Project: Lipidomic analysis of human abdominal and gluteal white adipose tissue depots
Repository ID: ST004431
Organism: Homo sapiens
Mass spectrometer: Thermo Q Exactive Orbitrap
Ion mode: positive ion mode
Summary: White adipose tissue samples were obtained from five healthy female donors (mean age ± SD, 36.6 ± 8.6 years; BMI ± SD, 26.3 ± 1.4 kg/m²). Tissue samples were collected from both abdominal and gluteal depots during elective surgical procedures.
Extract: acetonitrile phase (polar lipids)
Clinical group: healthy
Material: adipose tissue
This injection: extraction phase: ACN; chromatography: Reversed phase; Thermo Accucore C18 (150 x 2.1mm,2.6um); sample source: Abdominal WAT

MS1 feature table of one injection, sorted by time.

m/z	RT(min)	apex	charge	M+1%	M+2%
830.5297	10.02	1.2e5	-	-	-
757.0533	10.02	1.2e5	-	-	-
838.5600	10.07	4.9e5	1	60	-
710.5141	10.07	4.0e5	-	-	-
864.5157	10.07	4.0e5	-	-	-
878.5217	10.07	3.8e5	-	-	-
984.5148	10.07	3.6e5	1	52	-
933.5164	10.07	2.4e5	-	-	-
906.4992	10.07	2.2e5	-	-	-
901.5063	10.07	2.0e5	-	-	-
852.0201	10.07	1.8e5	-	-	-
615.9574	10.07	1.5e5	-	-	-
923.4899	10.07	1.5e5	-	-	-
460.3645	10.07	1.4e5	-	-	-
629.5552	10.07	1.3e5	-	-	-
637.9710	10.07	1.3e5	-	-	-
654.5681	10.07	1.2e5	-	-	-
474.3799	10.07	1.0e5	-	-	-
836.5449	10.11	5.0e5	1	55	-
522.5985	10.11	4.6e5	1	41	-
784.4872	10.11	4.2e5	-	-	-
816.5617	10.11	3.1e5	-	-	-
586.5414	10.11	1.4e5	-	-	-
342.3734	10.11	8.3e4	-	-	-
497.4571	10.11	8.2e4	-	-	-
776.5453	10.15	4.6e5	1	66	-
618.3498	10.15	1.9e5	-	-	-
820.5831	10.15	1.7e5	-	-	-
277.1287	10.15	1.4e5	-	-	-
287.1487	10.15	8.9e4	-	-	-
370.1289	10.15	8.1e4	-	-	-
700.5752	10.20	2.3e5	-	-	-
519.4394	10.20	1.9e5	-	-	-
425.2153	10.20	1.6e5	-	-	-
379.9170	10.20	1.2e5	-	-	-
268.2121	10.20	9.6e4	-	-	-
549.9192	10.20	8.0e4	-	-	-
441.2980	10.24	3.3e5	-	-	-
352.8979	10.24	1.7e5	-	-	-
488.8732	10.24	1.5e5	-	-	-
351.0995	10.24	1.1e5	-	-	-
730.5736	10.29	4.0e5	1	55	-
764.5203	10.29	3.9e5	1	41	-
469.3938	10.29	8.5e4	-	-	-
825.6200	10.29	7.1e4	-	-	-
760.4877	10.34	2.5e5	-	-	-
798.0647	10.34	2.4e5	-	-	-
339.2894	10.34	1.2e5	-	-	-
394.3017	10.34	1.0e5	-	-	-
823.6016	10.34	1.0e5	-	-	-
753.6710	10.38	5.8e5	-	-	-
778.0734	10.38	5.5e5	-	-	-
860.5710	10.38	5.2e5	1	54	32
911.5701	10.38	3.7e5	1	43	-
785.0560	10.38	3.6e5	-	-	-
791.0804	10.38	3.4e5	-	-	-
882.5587	10.38	3.1e5	1	44	-
764.6038	10.38	2.6e5	-	-	-
531.4875	10.38	2.4e5	-	-	-
767.0807	10.38	1.3e5	-	-	-
269.2477	10.38	8.2e4	-	-	-
388.3424	10.38	8.0e4	-	-	-
433.3324	10.38	7.5e4	-	-	-
873.5287	10.43	3.3e5	-	-	-
751.6033	10.43	2.7e5	-	-	-
924.5295	10.43	2.7e5	-	-	-
771.0838	10.43	2.1e5	-	-	-
835.5554	10.43	1.3e5	-	-	-
314.1474	10.43	1.2e5	-	-	-
682.6000	10.43	9.2e4	-	-	-
531.4424	10.43	8.1e4	-	-	-
272.9447	10.43	7.4e4	-	-	-
846.5189	10.47	1.9e5	-	-	-
992.5200	10.47	1.5e5	-	-	-
615.4579	10.47	1.4e5	-	-	-
277.2165	10.47	1.0e5	-	-	-
369.3521	10.52	5.7e5	-	-	-
818.5684	10.52	3.0e5	-	-	-
425.4109	10.52	3.0e5	-	-	-
802.5592	10.52	1.8e5	-	-	-
682.3654	10.52	1.5e5	-	-	-
553.3913	10.52	1.3e5	-	-	-
593.9452	10.52	1.2e5	-	-	-
454.2926	10.52	1.2e5	-	-	-
436.8712	10.52	1.1e5	-	-	-
415.2728	10.52	1.0e5	-	-	-
342.3734	10.52	9.4e4	-	-	-
473.3998	10.56	5.2e5	-	-	-
430.9146	10.56	4.9e5	-	-	-
736.5297	10.56	4.1e5	1	48	-
882.6069	10.56	4.1e5	-	-	-
546.4871	10.56	4.0e5	-	-	-
739.5749	10.56	3.1e5	-	-	-
358.2014	10.56	2.2e5	-	-	-
822.6012	10.56	2.0e5	-	-	-
299.1106	10.56	1.4e5	-	-	-
464.3743	10.56	1.4e5	-	-	-
352.2462	10.56	1.3e5	-	-	-
368.8832	10.56	1.2e5	-	-	-
294.2409	10.56	1.1e5	-	-	-
259.1327	10.56	1.1e5	-	-	-
437.8758	10.56	9.0e4	-	-	-
257.1903	10.56	8.9e4	-	-	-
270.9778	10.56	8.5e4	-	-	-
640.8963	10.56	8.1e4	-	-	-
521.3821	10.61	5.5e5	1	29	-
549.4138	10.61	5.2e5	-	-	-
533.4559	10.61	2.1e5	-	-	-
884.5741	10.61	2.0e5	-	-	-
864.7646	10.61	1.3e5	-	-	-
343.1317	10.61	1.2e5	-	-	-
483.3418	10.65	1.0e5	-	-	-
642.5314	10.65	9.9e4	-	-	-
561.4501	10.69	5.8e5	1	32	-
858.5608	10.69	4.2e5	1	54	-
762.5440	10.69	3.1e5	-	-	-
900.5316	10.69	2.9e5	-	-	-
822.5158	10.69	2.5e5	-	-	-
862.4920	10.69	2.0e5	-	-	-
556.4959	10.69	1.6e5	-	-	-
773.0569	10.69	1.5e5	-	-	-
396.3674	10.69	1.3e5	-	-	-
638.6107	10.69	1.2e5	-	-	-
511.4729	10.69	1.1e5	-	-	-
820.5815	10.69	1.0e5	-	-	-
600.5211	10.74	5.2e5	1	41	-
583.5119	10.74	2.7e5	-	-	-
763.5470	10.74	2.7e5	-	-	-
804.5890	10.74	2.3e5	-	-	-
850.5362	10.74	2.0e5	-	-	-
714.5398	10.74	1.7e5	-	-	-
768.6487	10.74	1.5e5	-	-	-
528.4999	10.74	1.1e5	-	-	-
311.2577	10.74	9.4e4	-	-	-
731.4942	10.78	5.9e5	1	46	-
802.5741	10.78	5.4e5	1	49	-
721.5080	10.78	5.1e5	-	-	-
593.4191	10.78	4.4e5	1	36	-
668.6195	10.78	4.3e5	-	-	-
605.5514	10.78	3.7e5	-	-	-
904.4667	10.78	2.8e5	1	65	-
753.4240	10.78	2.8e5	-	-	-
1040.6960	10.78	2.5e5	-	-	-
383.3163	10.78	2.1e5	-	-	-
853.4671	10.78	1.6e5	-	-	-
571.4616	10.78	1.4e5	-	-	-
730.5402	10.78	1.4e5	-	-	-
252.1890	10.78	1.2e5	-	-	-
972.4573	10.78	1.2e5	-	-	-
432.2811	10.78	1.2e5	-	-	-
703.5102	10.78	1.2e5	-	-	-
420.3195	10.78	1.2e5	-	-	-
433.3327	10.78	9.4e4	-	-	-
856.5846	10.83	5.5e5	1	53	-
856.5063	10.83	3.9e5	-	-	-
924.4956	10.83	1.9e5	-	-	-
265.1801	10.83	1.1e5	-	-	-
488.3593	10.83	9.8e4	-	-	-
324.2173	10.87	1.0e5	-	-	-
273.1853	10.87	8.6e4	-	-	-
547.4730	10.92	1.8e5	-	-	-
637.4688	10.92	1.3e5	-	-	-
275.2584	10.92	9.1e4	-	-	-
582.5106	10.96	4.3e5	-	-	-
608.5258	10.96	3.5e5	-	-	-
447.9047	10.96	1.5e5	-	-	-
415.2731	10.96	1.2e5	-	-	-
488.8731	10.96	1.2e5	-	-	-
379.9170	10.96	1.0e5	-	-	-
613.4811	11.01	4.1e5	-	-	-
770.5105	11.01	4.0e5	-	-	-
358.2015	11.01	1.6e5	-	-	-
255.2321	11.01	1.3e5	-	-	-
537.3568	11.01	1.3e5	-	-	-
812.4788	11.05	4.9e5	-	-	-
834.5588	11.05	4.2e5	1	36	-
838.6277	11.05	4.1e5	-	-	-
725.5594	11.05	3.9e5	-	-	-
744.6602	11.05	2.8e5	-	-	-
880.4660	11.05	2.2e5	-	-	-
731.5441	11.05	1.6e5	-	-	-
259.1326	11.05	1.1e5	-	-	-
656.5490	11.05	1.0e5	-	-	-
454.2928	11.05	1.0e5	-	-	-
626.5372	11.10	8.5e4	-	-	-
785.0866	11.14	5.7e5	-	-	-
1072.3104	11.14	4.8e5	1	98	107
550.2183	11.14	4.3e5	1	47	-
787.0693	11.14	3.3e5	-	-	-
925.5040	11.14	1.2e5	-	-	-
364.3427	11.14	1.1e5	-	-	-
274.2744	11.14	9.1e4	-	-	-
634.5416	11.19	4.3e5	1	50	-
986.5287	11.19	3.1e5	1	64	-
880.5371	11.19	3.1e5	-	-	-
774.0633	11.19	3.0e5	2	152	-
816.5605	11.19	2.9e5	2	110	-
773.0805	11.19	2.9e5	-	-	-
1162.3595	11.19	2.7e5	-	-	-
639.4970	11.19	2.6e5	-	-	-
